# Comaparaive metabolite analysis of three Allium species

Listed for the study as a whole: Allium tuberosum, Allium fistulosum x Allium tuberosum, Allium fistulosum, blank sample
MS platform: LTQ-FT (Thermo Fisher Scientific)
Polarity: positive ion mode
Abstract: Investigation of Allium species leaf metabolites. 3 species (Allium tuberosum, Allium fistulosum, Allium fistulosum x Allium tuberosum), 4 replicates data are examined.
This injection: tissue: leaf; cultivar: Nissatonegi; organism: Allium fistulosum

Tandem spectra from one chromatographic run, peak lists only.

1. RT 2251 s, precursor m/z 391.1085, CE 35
149.004 [458]
269.108 [216]
341.330 [258]
345.162 [235]
346.418 [208]
348.168 [240]
355.317 [229]
366.002 [246]
372.350 [495]
373.218 [999]

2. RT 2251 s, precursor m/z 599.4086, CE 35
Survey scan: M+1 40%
203.211 [159]
221.215 [999]
247.154 [106]
299.252 [166]
391.209 [398]
419.321 [91]
427.337 [163]
507.328 [409]
563.360 [79]
581.341 [427]

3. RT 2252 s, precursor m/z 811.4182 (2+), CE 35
666.122 [238]
679.810 [373]
680.514 [468]
722.692 [183]
736.311 [890]
737.034 [999]
788.159 [293]
793.197 [151]
1164.523 [212]
1165.578 [183]

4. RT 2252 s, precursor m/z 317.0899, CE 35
113.124 [460]
131.076 [999]
226.930 [562]
253.280 [333]
261.060 [713]
261.922 [244]
271.188 [497]
280.343 [959]
298.362 [760]
299.222 [419]

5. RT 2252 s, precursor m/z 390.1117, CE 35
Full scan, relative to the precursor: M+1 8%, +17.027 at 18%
308.018 [999]
321.954 [257]
330.189 [176]
333.203 [159]
348.958 [163]
354.090 [174]
362.175 [372]
371.743 [555]
372.400 [487]
373.319 [195]

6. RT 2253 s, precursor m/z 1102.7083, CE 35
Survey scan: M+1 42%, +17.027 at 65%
486.238 [234]
647.302 [261]
648.385 [402]
665.247 [814]
666.360 [999]
892.424 [138]
893.447 [139]
1044.295 [324]
1084.017 [175]
1084.761 [414]

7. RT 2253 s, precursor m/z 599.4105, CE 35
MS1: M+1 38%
203.165 [158]
221.151 [999]
247.202 [108]
299.198 [129]
391.338 [406]
419.262 [171]
427.381 [232]
507.235 [479]
525.417 [107]
581.328 [483]

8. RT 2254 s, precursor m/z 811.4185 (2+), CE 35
666.069 [123]
680.088 [410]
681.025 [117]
722.678 [124]
736.564 [999]
737.494 [223]
788.183 [127]
1065.438 [71]
1164.555 [152]
1165.553 [85]

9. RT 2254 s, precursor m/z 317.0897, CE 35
131.107 [999]
226.879 [549]
261.069 [962]
262.140 [231]
271.198 [332]
272.918 [332]
273.949 [391]
298.307 [871]
299.161 [440]
301.142 [223]

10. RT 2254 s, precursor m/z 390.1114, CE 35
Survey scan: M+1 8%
164.157 [308]
298.136 [248]
308.034 [999]
322.161 [335]
344.355 [303]
358.889 [289]
371.208 [246]
372.374 [715]
374.856 [185]
380.950 [170]

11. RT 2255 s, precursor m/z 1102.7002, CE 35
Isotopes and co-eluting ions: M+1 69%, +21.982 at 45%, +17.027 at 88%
485.293 [159]
486.259 [184]
608.364 [117]
647.270 [248]
648.402 [270]
665.284 [999]
666.288 [903]
892.371 [118]
1044.533 [203]
1084.533 [313]

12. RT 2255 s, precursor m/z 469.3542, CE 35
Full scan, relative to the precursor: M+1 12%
346.822 [127]
355.281 [271]
378.926 [769]
423.372 [146]
424.962 [999]
426.072 [412]
428.153 [529]
451.382 [295]
452.860 [938]
454.010 [654]
